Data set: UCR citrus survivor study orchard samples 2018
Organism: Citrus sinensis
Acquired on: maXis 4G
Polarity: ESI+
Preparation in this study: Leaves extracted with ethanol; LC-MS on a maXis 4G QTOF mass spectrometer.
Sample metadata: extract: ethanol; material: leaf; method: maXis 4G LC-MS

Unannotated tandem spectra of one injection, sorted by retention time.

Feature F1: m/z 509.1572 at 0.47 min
+ ≤ 15 % | 145.0481,182.0782,187.0398,221.0997,229.0867,252.0695,259.0963,260.0932,261.0587,265.0838,269.0802,283.0877,289.0906,300.0880,319.0961,327.1545
++ 15–50 % | 136.0618,177.0550,268.1063,282.0830,299.0892
+++ > 50 % | 251.0697,281.0786

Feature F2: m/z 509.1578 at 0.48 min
+ ≤ 15 % | 116.0749,137.0651,145.0250,145.0471,166.0879,170.0800,229.0877,245.1173,259.1013,260.0983,261.1052,265.0865,267.1034,269.0799,269.1063,283.0859,287.0811,290.0899,300.0951
++ 15–50 % | 136.0614,177.0556,251.0690,252.0722,268.1031,282.0810,289.0922,299.0886
+++ > 50 % | 281.0792

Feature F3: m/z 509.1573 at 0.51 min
+ ≤ 15 % | 127.0400,137.0634,145.0321,203.0508,229.0892,243.0545,245.1175,252.0722,259.0996,260.1031,261.1019,265.0821,269.0819,275.1123,290.0892,491.1250
++ 15–50 % | 136.0616,177.0548,268.1049,282.0834,289.0895,299.0890
+++ > 50 % | 251.0681,281.0788

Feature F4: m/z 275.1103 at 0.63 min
+ ≤ 15 % | 83.0475,84.0500,117.0331,128.0723,133.0527,143.0143,143.1210,144.0773,148.9934,159.0460,175.0418,179.0463,187.0418,188.1102,191.0425,202.0733,205.0582,205.1077,222.0352,240.0590,245.1110,249.0287,255.0655,256.0838
++ 15–50 % | 229.0486,229.0843,259.0939
+++ > 50 % | 275.1097

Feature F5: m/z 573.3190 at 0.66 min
+ ≤ 15 % | 81.0328,120.0806,121.0989,183.0954,184.0654,188.0690,189.0515,205.0969,239.0732,244.1753,248.9930,259.0387,259.0974,261.0614,271.0948,285.1069,333.1104,337.0573,346.2376,349.0879,350.1443
++ 15–50 % | 125.0575,229.0866,243.1738,327.1599,328.1654
+++ > 50 % | 345.2411,349.1429

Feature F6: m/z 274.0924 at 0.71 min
++ 15–50 % | 110.0697,119.0893,125.0265,140.0492,161.0276,170.0782,172.0766,175.0396,176.1000,179.0857,188.0897,195.1257,198.1341,201.0524,202.0903,211.0831,214.0601,217.0003,225.1049,230.0937,232.0664,235.0801,256.0236,256.1316
+++ > 50 % | 83.0483,142.0857,229.0845,274.0948

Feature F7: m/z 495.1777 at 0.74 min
+ ≤ 15 % | 85.0656,120.0815,144.9048,145.0281,163.0829,167.0763,175.0391,178.0619,188.0689,205.0896,211.0873,252.0831,259.0444,261.0569,265.1538,266.0863,267.0429,268.1063,269.0792,285.0328,285.1120,289.0877,327.1656
++ 15–50 % | 166.0842,229.0829,251.0683
+++ > 50 % | 265.0833,267.0977

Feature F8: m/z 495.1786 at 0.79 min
+ ≤ 15 % | 105.0318,120.0810,150.0963,166.0881,177.0556,187.0420,188.0706,205.0990,229.0536,229.0807,229.1495,233.0787,245.1172,259.0465,259.0720,260.1078,261.0610,265.1554,285.1141,289.0882,327.1638,341.1204,384.1148
++ 15–50 % | 251.0686,266.0848,267.0975,268.1003
+++ > 50 % | 265.0839

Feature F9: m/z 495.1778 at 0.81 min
+ ≤ 15 % | 105.0339,116.0734,120.0812,160.9528,163.0413,166.0871,168.1028,175.0384,177.0504,188.0718,189.0762,203.0749,205.0969,206.9828,211.1009,259.0440,259.0716,260.0472,261.0645,265.1539,266.0865,268.1008,269.0956,285.1123
++ 15–50 % | 229.0869,251.0694,267.0984
+++ > 50 % | 265.0837

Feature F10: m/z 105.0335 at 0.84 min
+ ≤ 15 % | 77.0322
+++ > 50 % | 105.0333

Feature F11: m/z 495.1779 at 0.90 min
+ ≤ 15 % | 105.0322,145.0256,150.0913,177.0532,211.0132,229.0851,259.0443,259.0898,261.0576,265.1589,266.0878,266.1683,267.0506,268.1020,269.0775,285.1112,289.0938,339.0696
++ 15–50 % | 251.0680,267.1007
+++ > 50 % | 265.0833

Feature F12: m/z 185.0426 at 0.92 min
+ ≤ 15 % | 97.9695,97.9876,98.9739,109.0653,116.0684,125.0778,130.0695,140.0583,140.0722,141.0130,149.0825,151.0213,153.0470,158.0252,159.0420,163.9400,182.0560
++ 15–50 % | 88.9328,117.9800,129.0757,131.9770,143.0252,160.9712,161.0399,169.0652,170.0380,179.0479
+++ > 50 % | 185.0454

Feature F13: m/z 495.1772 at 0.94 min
+ ≤ 15 % | 105.0350,120.0803,145.0569,147.0435,150.0920,177.0538,180.0643,188.0755,189.0517,205.0986,229.0443,229.0889,249.1468,252.0747,268.0975,269.0775,285.1060,287.0945,289.0816,293.0679,298.0904,325.0114,337.0475,390.1371
++ 15–50 % | 251.0697,266.0913
+++ > 50 % | 265.0840,267.0995

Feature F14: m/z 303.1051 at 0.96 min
+ ≤ 15 % | 96.0210,121.0669,125.0969,136.0748,139.0424,140.0713,142.0888,144.0585,159.0371,163.0346,177.0108,184.0916,186.0184,206.0524,213.1577,243.1620,256.0646,257.0664,268.1012,286.0641,301.1309
++ 15–50 % | 105.0337,229.0819,245.1169,259.0968,281.0775,290.0799
+++ > 50 % | 303.1075

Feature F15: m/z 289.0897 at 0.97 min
+ ≤ 15 % | 97.0303,105.0333,125.0585,127.0390,153.0673,175.0377,177.0026,187.0363,202.0637,213.0339,213.0555,230.0917,253.0271,254.0235,257.0698,259.0866,266.0696,269.0789,271.0325,272.0934,275.0768,280.0499,287.0883,287.1142
++ 15–50 % | 243.0496,251.0668
+++ > 50 % | 229.0858,289.0893

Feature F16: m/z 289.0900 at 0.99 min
+ ≤ 15 % | 98.9756,115.0243,127.0385,144.0791,147.0411,175.0396,177.0601,185.0947,189.0539,201.0889,203.0572,213.0544,214.0630,224.0977,230.0930,231.9757,244.0486,248.0580,257.0669,266.9998,269.0801,275.0803,280.0646,287.1098
++ 15–50 % | 229.0881,243.0458,251.0677
+++ > 50 % | 289.0913

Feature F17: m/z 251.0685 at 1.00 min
+ ≤ 15 % | 94.9901,98.9752,105.0342,114.0622,121.0769,127.0067,128.0441,129.0194,136.0623,145.0465,147.0413,159.0545,159.0870,165.0220,167.1414,178.0567,190.0557,195.0648,204.0404,205.0851,207.1197,212.0482,220.1381,221.0606,231.0330,231.0894,239.0557
+++ > 50 % | 251.0685

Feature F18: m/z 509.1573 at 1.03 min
+ ≤ 15 % | 177.0557,200.0879,229.0804,252.0707,265.0810,265.1542,269.0778,289.0866,300.0916
++ 15–50 % | 251.0672,282.0798,299.0901
+++ > 50 % | 281.0787

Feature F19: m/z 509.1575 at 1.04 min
+ ≤ 15 % | 145.0295,145.0564,177.0542,229.0864,230.0935,252.0700,260.0984,265.0823,266.0891,267.0957,269.0801,311.1127,345.2374
++ 15–50 % | 251.0676,282.0803,299.0884
+++ > 50 % | 281.0788

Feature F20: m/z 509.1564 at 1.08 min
+ ≤ 15 % | 105.0348,147.0421,177.0555,185.0417,200.0928,205.0975,207.0607,228.1003,229.0873,242.1045,243.1702,252.0713,265.0836,269.0796,287.0737,289.0938,300.0943,337.0572,450.1292
++ 15–50 % | 251.0670,282.0798,299.0900
+++ > 50 % | 281.0779

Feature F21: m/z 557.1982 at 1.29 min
+ ≤ 15 % | 118.0640,144.0798,159.0916,170.0600,189.0735,206.1005,289.0879,327.1608,555.1337
++ 15–50 % | 146.0595
+++ > 50 % | 188.0708,205.0974

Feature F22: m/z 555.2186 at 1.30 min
+ ≤ 15 % | 105.0341,136.0606,144.0796,145.0302,145.0524,146.0596,162.0544,177.0553,189.0796,206.1007,229.0875,230.0876,231.0632,260.1032,265.1552,271.0798,288.0789,290.0947,295.1403,298.0969,331.1083,395.1351
++ 15–50 % | 188.0713,205.0978,243.0509,287.0755,327.1588
+++ > 50 % | 289.0898

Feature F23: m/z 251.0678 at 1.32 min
+ ≤ 15 % | 85.0271,87.0094,101.0242,105.0350,113.0723,116.0717,121.0667,131.0719,137.0575,158.0566,161.1291,161.8931,167.0710,175.1188,176.0145,177.0291,186.0193,201.0581,203.0627,205.0666,223.1539,243.0925,249.0774,249.1205
++ 15–50 % | 86.0963,147.0461,162.0906
+++ > 50 % | 251.0692

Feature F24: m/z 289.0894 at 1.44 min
+ ≤ 15 % | 86.0975,107.0490,127.0337,128.0510,129.1009,145.0263,168.0107,169.0472,172.0700,175.0390,177.0524,185.1173,186.1076,190.9826,197.0445,200.0728,202.0863,213.0677,236.0902,248.9944,251.0628,270.0432,272.1219,273.1223,285.0099
++ 15–50 % | 230.1144
+++ > 50 % | 229.0855,289.0894

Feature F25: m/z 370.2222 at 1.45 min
+ ≤ 15 % | 117.0331,124.0382,127.0374,131.0897,147.0428,149.0594,167.0700,178.0583,207.0687,250.0728,268.0815,308.2220,352.2112
++ 15–50 % | 145.0282
+++ > 50 % | 130.0861,177.0551,370.2228

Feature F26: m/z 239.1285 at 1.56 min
+ ≤ 15 % | 83.0473,94.0763,119.0819,125.0625,158.0734,174.1080,181.0763,187.0773,196.0967,203.1575
++ 15–50 % | 81.0699,85.0250,91.0547,109.0668,121.0998,132.9809,137.0611,145.1009,155.0707,183.0614,192.0632,193.1193,193.1443,194.1288,196.1385,221.0768,221.1178
+++ > 50 % | 239.1319

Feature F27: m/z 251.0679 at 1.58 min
++ 15–50 % | 91.0544,98.9763,117.0572,122.1122,144.0902,153.0598,159.0767,159.1238,165.0634,178.0456,179.0975,188.0725,195.0707,227.1418,232.0958,235.0661,249.1495
+++ > 50 % | 86.0944,105.0317,120.0817,131.0483,147.0385,149.0589,157.1012,177.0547,206.0794,206.1213,234.0735

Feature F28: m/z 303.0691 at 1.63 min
+ ≤ 15 % | 109.0267,120.0890,145.0488,171.1052,173.1274,177.0568,185.1295,201.1209,203.0627,227.0634,230.0827,231.0480,239.0969,245.1219,267.1074,272.0649,274.0691,285.0977,290.0849,301.1009,301.1297
++ 15–50 % | 127.0412,128.0649,162.0560,257.1588,284.2216,285.0620
+++ > 50 % | 303.0687

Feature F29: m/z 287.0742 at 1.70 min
+ ≤ 15 % | 86.0954,99.0464,140.0723,147.1162,157.0303,157.1412,159.0834,167.0668,167.1099,175.0419,177.0547,179.1335,185.0663,188.0362,192.8147,193.0657,206.0927,213.0703,217.8625,229.0873,231.0486,243.0656,243.1494,268.1389,269.0863,272.1298,274.0420
+++ > 50 % | 287.0735

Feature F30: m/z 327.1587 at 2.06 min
+ ≤ 15 % | 120.0817,161.1321,168.0567,183.0809,211.0733,213.0546,217.0502,227.0694,229.0499,240.0776,241.0482,241.0818,242.0519,243.1016,253.0905,254.0933,255.0645,257.0792,259.0972,260.1013,264.1618,272.1015,298.1156
++ 15–50 % | 239.0708,271.0987,285.1143,297.1127
+++ > 50 % | 327.1605

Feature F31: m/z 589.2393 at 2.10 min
+ ≤ 15 % | 81.0326,85.0273,121.1026,127.0388,147.0450,177.0560,178.0576,208.0698,221.1279,222.1318,265.1071,283.0584,309.0751,323.0927,325.0709,326.1433,337.0741,345.2416,349.1482,586.1400,586.2629,587.2796
++ 15–50 % | 175.0386,176.0720,207.0651,295.0600,313.0681
+++ > 50 % | 589.2417

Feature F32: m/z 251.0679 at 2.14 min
+ ≤ 15 % | 86.0360,93.0706,94.0767,105.0179,111.0464,112.1107,116.0624,117.0651,123.0429,129.0383,130.0759,131.0840,133.0541,141.0721,161.1317,174.0577,175.1478,178.0792,179.0383,190.0406,195.1017,204.0807,213.1064,219.0439,221.0732,235.1218,241.0600
+++ > 50 % | 251.0676

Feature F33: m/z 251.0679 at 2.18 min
+ ≤ 15 % | 88.0473,95.0525,125.0594,127.0416,128.0411,128.0582,132.0540,135.0790,142.9989,161.0911,175.0365,178.0346,187.0972,194.0834,195.0687,213.0368,217.0915,221.0738,230.0718,231.0550,232.0737
++ 15–50 % | 85.0268,107.0863,137.0616,159.0791,190.0941,219.1044
+++ > 50 % | 251.0679

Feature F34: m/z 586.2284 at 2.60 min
+ ≤ 15 % | 109.1000,119.0499,127.0395,147.0452,174.0916,177.0553,200.1075,201.1143,208.0682,219.1203,260.1258,263.2388,281.2459,299.2583,300.2668,327.1577,336.1429,382.1757,584.2747
++ 15–50 % | 175.0387,207.0656,381.1751
+++ > 50 % | 218.1171,380.1715,586.2272

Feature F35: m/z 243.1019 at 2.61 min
+ ≤ 15 % | 107.0865,128.0604,129.0701,132.0547,145.0640,159.0434,161.0581,171.0789,173.0591,174.0620,175.0396,177.0544,187.0740,188.0463,188.0666,189.0251,190.0552,199.0404,201.0541,202.0617,204.0560,212.0811,213.0542,218.0830
++ 15–50 % | 131.0483,187.0387
+++ > 50 % | 189.0550,243.1028

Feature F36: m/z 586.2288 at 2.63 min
+ ≤ 15 % | 81.0685,119.0477,128.0679,135.1180,137.1326,147.0437,174.0897,177.0524,179.0701,200.1090,219.1194,228.0983,259.0945,263.2353,281.2482,299.2595,327.1582,336.1425
++ 15–50 % | 175.0394,207.0651,218.1165,381.1732
+++ > 50 % | 380.1696,586.2285

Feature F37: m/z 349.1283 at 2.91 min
+ ≤ 15 % | 123.1169,127.0014,145.1019,147.0827,157.0340,164.0696,177.0512,182.0813,190.0523,201.0135,207.0669,227.1225,247.1293,260.0282,272.0310,278.0406,283.0976,286.2292,292.1228,299.1007,301.0351,311.1080,315.0970,332.0418,347.0729,347.1296
++ 15–50 % | 245.1156
+++ > 50 % | 349.1288

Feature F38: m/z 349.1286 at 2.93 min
+ ≤ 15 % | 135.0421,176.0723,202.0715,229.0477,245.0160,251.1257,300.1171,302.0399,315.0504,331.0942
++ 15–50 % | 92.1069,127.0003,145.0479,151.1344,161.0975,164.0723,165.0698,175.0400,206.0470,246.1110,287.1066,289.0310,306.1525,331.0477
+++ > 50 % | 182.0829,245.1149,332.0544,347.0782

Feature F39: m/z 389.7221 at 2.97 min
+ ≤ 15 % | 132.0804,141.1067,151.1252,159.0928,185.1037,195.1143,237.1364,254.1623,298.1637,309.1927,324.1684,325.1725,327.1696,349.1403,352.2123,353.7151,354.7066,370.1758,381.2123,387.2013,388.2131
++ 15–50 % | 86.0952,340.2066,340.7062,354.2016,375.7265,376.2283
+++ > 50 % | 389.7244

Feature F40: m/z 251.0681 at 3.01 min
+ ≤ 15 % | 85.0222,99.0417,105.0194,105.0676,119.0865,130.0080,137.0583,140.1718,144.9820,153.0689,159.0253,167.0845,173.1357,178.1324,183.1188,189.1281,191.1421,195.0596,199.0709,220.0571,229.1203
++ 15–50 % | 107.0831,136.1107,162.0202,166.0846,177.0076,181.1064
+++ > 50 % | 251.0675

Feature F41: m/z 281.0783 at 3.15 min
+ ≤ 15 % | 109.0633,119.0885,123.0459,129.0672,137.1315,144.1003,147.1147,152.9608,165.1245,177.0050,177.1666,180.0746,196.0856,207.1159,208.0818,211.0903,219.1862,220.1328,221.1858,236.1343,243.2038,261.2061,263.2233,266.1753,270.9783,272.0758
++ 15–50 % | 272.1617
+++ > 50 % | 281.0808

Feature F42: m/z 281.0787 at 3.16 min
+ ≤ 15 % | 87.0454,106.0340,117.0548,121.0266,123.1272,128.1103,149.1267,154.9691,158.9942,183.1026,195.1198,196.0659,206.1502,208.1358,224.1636,226.0366,237.1658,243.1754,250.0514,254.0934,279.0500
++ 15–50 % | 95.0851,105.0361,120.9786,180.0923,207.0625,263.0145
+++ > 50 % | 281.0760

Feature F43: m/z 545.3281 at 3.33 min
+ ≤ 15 % | 207.0609,217.1581,235.1691,259.0533,287.0471,302.0732,363.2551,365.2654,543.2447
++ 15–50 % | 258.0499,286.0463,543.3123
+++ > 50 % | 301.0710,545.3294

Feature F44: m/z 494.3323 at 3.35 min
+ ≤ 15 % | 85.0275,105.0326,107.0817,117.0321,121.1020,127.0386,133.1019,146.0327,149.0584,251.0685,265.0828,267.0974,278.2513,296.2565,297.2624,314.2685,315.2639,333.2798
++ 15–50 % | 145.0281,178.0593,332.2812
+++ > 50 % | 177.0544,494.3326

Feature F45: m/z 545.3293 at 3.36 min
+ ≤ 15 % | 99.0452,127.0376,177.0562,203.0545,207.0657,217.1612,233.1171,258.0498,286.0461,287.0479,302.0713,363.2487,364.2523,365.2667,499.2595
++ 15–50 % | 301.0716
+++ > 50 % | 543.3134,545.3301

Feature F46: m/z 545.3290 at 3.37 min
+ ≤ 15 % | 95.0868,145.0651,159.1176,163.1099,177.0550,178.0496,203.0531,205.1195,207.0649,217.1627,224.1990,233.1155,251.1288,258.0508,269.1394,281.2467,286.0452,301.0717,302.0769,363.2472,365.2666,542.3140,543.2477
++ 15–50 % | 543.3154
+++ > 50 % | 545.3296

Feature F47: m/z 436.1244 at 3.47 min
+ ≤ 15 % | 109.1012,255.1408,259.0401,273.1493,276.0752
++ 15–50 % | 231.0525,275.0739,436.1262
+++ > 50 % | 274.0711

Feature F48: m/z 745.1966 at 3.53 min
+ ≤ 15 % | 115.0652,125.0461,126.0311,151.0482,201.0236,202.0160,205.0614,207.0263,212.1015,259.0483,288.0816,316.0701,338.0865,375.0003,413.1069,414.1139,439.1152,532.1580,560.1522,620.1690,674.1743,718.2083,719.2170,743.2138
++ 15–50 % | 174.0237,717.2086,743.0464
+++ > 50 % | 745.2001

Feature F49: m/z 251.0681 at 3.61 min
+ ≤ 15 % | 85.0275,86.0661,93.0678,95.0841,105.0347,121.0454,121.0617,121.1009,132.0922,145.0470,149.1323,153.0540,155.0611,155.0852,166.0589,187.0039,195.0646,206.0827,211.1180,218.0368,231.1376,233.1520,234.1579,235.1636
+++ > 50 % | 251.0672

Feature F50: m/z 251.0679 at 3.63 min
+ ≤ 15 % | 86.0588,87.0079,105.0662,109.1045,111.0099,119.0840,123.1211,124.1203,128.0691,129.0177,131.0891,159.1181,171.0006,173.0704,183.1018,191.1039,206.1669,232.0496,232.1717,235.1329,247.9342
+++ > 50 % | 251.0687

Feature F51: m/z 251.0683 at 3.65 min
+ ≤ 15 % | 98.9752,107.0574,115.0549,117.0686,123.0472,123.1161,125.0573,127.0382,144.0465,149.1386,152.0694,156.0887,159.1174,182.1062,193.0813,195.0702,200.1436,207.1421,210.0909,229.0842,232.0537,236.7931,248.1982,249.1453
+++ > 50 % | 251.0698
